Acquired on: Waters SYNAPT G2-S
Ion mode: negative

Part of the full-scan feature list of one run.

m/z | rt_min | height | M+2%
196.098 | 3.93 | 1.7e3 | -
483.187 | 3.93 | 8.1e2 | -
496.185 | 3.93 | 7.4e2 | -
511.179 | 3.93 | 5.0e2 | -
362.154 | 3.99 | 2.7e3 | -
499.218 | 3.99 | 2.1e3 | -
431.153 | 3.99 | 1.5e3 | -
409.179 | 3.99 | 8.4e2 | -
335.149 | 4.07 | 2.9e3 | -
457.205 | 4.07 | 1.4e3 | -
316.122 | 4.07 | 1.2e3 | -
549.163 | 4.07 | 6.1e2 | -
289.886 | 4.07 | 4.6e2 | -
401.181 | 4.13 | 3.0e3 | -
309.132 | 4.13 | 2.3e3 | -
341.033 | 4.13 | 2.3e3 | -
421.112 | 4.13 | 2.2e3 | -
345.119 | 4.13 | 9.4e2 | -
397.186 | 4.13 | 7.4e2 | -
261.076 | 4.13 | 5.0e2 | -
299.022 | 4.13 | 4.6e2 | -
437.109 | 4.21 | 3.2e3 | -
409.184 | 4.21 | 3.1e3 | -
451.123 | 4.21 | 2.1e3 | -
217.087 | 4.21 | 6.5e2 | -
163.040 | 4.21 | 4.9e2 | -
364.178 | 4.21 | 4.7e2 | -
445.207 | 4.27 | 2.7e3 | -
425.218 | 4.27 | 2.1e3 | -
539.250 | 4.27 | 2.0e3 | -
401.082 | 4.27 | 1.9e3 | -
471.184 | 4.27 | 1.9e3 | -
423.166 | 4.27 | 1.6e3 | -
263.091 | 4.27 | 1.5e3 | -
257.102 | 4.27 | 8.2e2 | -
411.112 | 4.27 | 8.0e2 | -
521.187 | 4.27 | 6.8e2 | -
344.146 | 4.27 | 4.6e2 | -
331.083 | 4.27 | 3.5e2 | -
259.028 | 4.35 | 3.0e3 | -
